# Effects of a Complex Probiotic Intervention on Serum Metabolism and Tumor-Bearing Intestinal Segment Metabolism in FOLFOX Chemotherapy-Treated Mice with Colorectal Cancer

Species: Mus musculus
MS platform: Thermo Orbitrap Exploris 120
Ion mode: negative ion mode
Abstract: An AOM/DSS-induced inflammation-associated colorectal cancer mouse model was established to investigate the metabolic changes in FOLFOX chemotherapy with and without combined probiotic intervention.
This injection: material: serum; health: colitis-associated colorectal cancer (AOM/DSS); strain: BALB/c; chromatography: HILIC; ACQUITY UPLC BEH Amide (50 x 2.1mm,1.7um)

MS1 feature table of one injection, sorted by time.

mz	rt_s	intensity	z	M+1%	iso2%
588.151	225	3.2e4	-	-	-
116.035	225	3.2e4	-	-	-
142.998	225	3.2e4	-	-	-
446.150	225	3.0e4	-	-	-
199.170	225	2.9e4	-	-	-
170.045	225	2.9e4	-	-	-
129.055	225	2.8e4	-	-	-
199.133	225	2.6e4	-	-	-
136.991	225	2.4e4	-	-	-
185.118	225	2.4e4	-	-	-
204.077	225	2.4e4	-	-	-
220.082	225	2.4e4	-	-	-
238.092	225	2.4e4	-	-	-
280.103	225	2.2e4	-	-	-
214.832	225	2.1e4	-	-	-
292.015	225	2.1e4	-	-	-
177.030	225	2.1e4	-	-	-
191.055	225	2.0e4	-	-	-
235.121	225	2.0e4	-	-	-
270.251	225	2.0e4	-	-	-
159.029	225	2.0e4	-	-	-
209.045	225	2.0e4	-	-	-
684.101	225	1.9e4	-	-	-
272.085	226	8.8e5	1	8	-
302.100	226	7.4e5	1	11	-
210.053	226	6.4e5	-	-	-
193.035	226	5.8e5	1	7	-
73.029	226	4.9e5	-	-	-
203.028	226	3.5e5	-	-	-
187.108	226	3.4e5	-	-	-
228.063	226	3.4e5	-	-	-
131.035	226	3.0e5	-	-	-
99.008	226	2.7e5	-	-	-
299.096	226	2.2e5	-	-	-
103.003	226	1.9e5	-	-	-
77.054	226	1.8e5	-	-	-
138.970	226	1.5e5	-	-	-
374.121	226	1.3e5	-	-	-
245.075	226	1.1e5	-	-	-
231.059	226	1.0e5	-	-	-
236.105	226	9.1e4	-	-	-
249.015	226	7.6e4	-	-	-
206.021	226	7.2e4	-	-	-
258.070	226	6.4e4	-	-	-
168.077	226	6.0e4	-	-	-
102.027	226	5.7e4	-	-	-
147.029	226	5.6e4	-	-	-
224.069	226	5.5e4	-	-	-
319.026	226	5.2e4	-	-	-
102.056	226	4.7e4	-	-	-
388.148	226	4.6e4	-	-	-
285.270	226	4.4e4	-	-	-
285.070	226	4.2e4	-	-	-
98.024	226	3.9e4	-	-	-
246.013	226	3.6e4	-	-	-
502.103	226	3.5e4	-	-	-
220.178	226	3.4e4	-	-	-
240.041	226	3.2e4	-	-	-
297.279	226	2.9e4	-	-	-
162.982	226	2.8e4	-	-	-
257.938	226	2.7e4	-	-	-
110.024	226	2.7e4	-	-	-
255.250	226	2.5e4	-	-	-
111.000	226	2.2e4	-	-	-
301.216	226	2.1e4	-	-	-
112.988	226	1.9e4	-	-	-
225.185	226	1.9e4	-	-	-
143.071	226	1.9e4	-	-	-
189.012	227	5.5e5	1	5	-
188.056	227	4.6e5	-	-	-
216.023	227	2.8e5	-	-	-
200.056	227	2.2e5	-	-	-
201.996	227	1.5e5	-	-	-
487.176	227	9.7e4	-	-	-
278.012	227	6.0e4	-	-	-
186.038	227	4.2e4	-	-	-
239.039	227	3.2e4	-	-	-
378.152	227	2.5e4	-	-	-
330.031	227	3.8e4	-	-	-
220.007	227	2.5e4	-	-	-
371.042	227	2.0e4	-	-	-
142.051	228	9.3e4	-	-	-
418.119	228	5.4e4	-	-	-
341.109	228	2.1e4	-	-	-
511.029	228	2.0e4	-	-	-
577.058	228	2.0e4	-	-	-
214.048	229	6.1e5	-	-	-
104.035	229	2.2e5	-	-	-
299.025	229	3.9e4	-	-	-
296.051	229	3.6e4	-	-	-
174.040	230	5.8e5	-	-	-
404.104	230	1.7e5	1	15	-
174.088	231	4.1e5	1	7	-
131.082	231	1.2e5	-	-	-
256.091	231	6.9e4	-	-	-
401.129	231	4.9e4	-	-	-
342.139	231	3.5e4	-	-	-
196.070	231	2.8e4	-	-	-
278.073	231	2.8e4	-	-	-
442.079	231	2.1e4	-	-	-
367.104	232	8.1e4	-	-	-
259.065	233	1.6e5	1	8	-
231.023	233	1.1e5	-	-	-
237.037	233	9.3e4	-	-	-
237.083	233	8.2e4	-	-	-
168.027	233	2.9e4	-	-	-
343.076	233	2.6e4	-	-	-
321.094	233	2.5e4	-	-	-
365.104	233	2.0e4	-	-	-
343.123	233	1.9e4	-	-	-
336.078	233	1.8e4	-	-	-
146.046	234	6.6e5	1	6	-
152.059	234	5.9e5	-	-	-
250.030	234	5.5e4	-	-	-
425.122	234	4.8e4	-	-	-
256.044	234	4.1e4	-	-	-
307.114	234	3.8e4	-	-	-
365.058	234	3.1e4	-	-	-
332.033	234	3.0e4	-	-	-
359.043	234	2.7e4	-	-	-
338.047	234	2.6e4	-	-	-
414.036	234	2.2e4	-	-	-
372.025	234	1.8e4	-	-	-
300.085	237	2.5e5	-	-	-
281.240	237	3.3e4	-	-	-
322.067	237	3.3e4	-	-	-
321.062	238	3.1e4	-	-	-
167.931	238	3.3e4	-	-	-
217.082	238	3.3e4	-	-	-
160.061	239	2.1e4	-	-	-
239.114	241	1.9e5	1	12	-
386.032	241	8.2e4	-	-	-
324.092	241	5.6e4	-	-	-
146.972	241	2.1e4	-	-	-
321.117	241	2.1e4	-	-	-
466.953	241	1.9e4	-	-	-
429.994	241	1.8e4	-	-	-
508.963	242	3.1e4	-	-	-
442.992	242	2.5e4	-	-	-
173.957	242	2.1e4	-	-	-
133.014	243	2.7e5	-	-	-
426.960	243	3.7e4	-	-	-
162.939	243	3.8e4	-	-	-
247.093	243	2.5e4	-	-	-
590.966	243	2.4e4	-	-	-
463.011	243	2.3e4	-	-	-
225.099	244	1.4e5	-	-	-
146.960	244	3.2e4	-	-	-
360.989	244	2.0e4	-	-	-
310.076	244	2.0e4	-	-	-
125.900	247	5.4e4	-	-	-
203.067	247	3.6e4	-	-	-
130.050	247	2.2e4	-	-	-
195.926	248	1.7e6	-	-	-
141.016	248	1.6e6	-	-	-
89.024	248	1.5e6	1	4	-
336.857	248	1.3e6	-	-	-
176.916	248	1.2e6	-	-	-
254.893	248	9.2e5	-	-	-
97.959	248	6.6e5	-	-	-
88.988	248	6.5e5	-	-	-
101.024	248	5.1e5	1	6	-
314.876	248	5.1e5	-	-	-
352.832	248	3.5e5	-	-	-
232.882	248	2.9e5	-	-	-
103.040	248	2.8e5	-	-	-
314.859	248	2.5e5	-	-	-
79.957	248	2.4e5	-	-	-
218.904	248	2.4e5	-	-	-
73.029	248	2.2e5	-	-	-
198.918	248	2.1e5	-	-	-
434.825	248	2.0e5	-	-	-
338.853	248	1.9e5	-	-	-
116.071	248	1.8e5	-	-	-
130.087	248	1.4e5	-	-	-
88.040	248	1.2e5	-	-	-
123.902	248	1.1e5	-	-	-
113.024	248	9.4e4	-	-	-
131.035	248	6.9e4	-	-	-
75.008	248	6.5e4	-	-	-
111.020	248	6.0e4	-	-	-
71.014	248	5.2e4	-	-	-
134.915	248	4.4e4	-	-	-
285.270	248	4.4e4	-	-	-
220.178	248	4.3e4	-	-	-
119.035	248	4.2e4	-	-	-
185.056	248	3.7e4	-	-	-
87.008	248	3.6e4	-	-	-
122.024	248	3.4e4	-	-	-
162.982	248	2.9e4	-	-	-
129.055	248	2.7e4	-	-	-
329.248	248	2.5e4	-	-	-
143.071	248	2.3e4	-	-	-
149.944	248	2.0e4	-	-	-
185.117	248	1.9e4	-	-	-
236.883	248	1.2e6	-	-	-
456.806	248	8.3e5	-	-	-
259.838	248	6.3e5	-	-	-
472.780	248	4.8e5	-	-	-
101.024	248	4.5e5	1	7	-
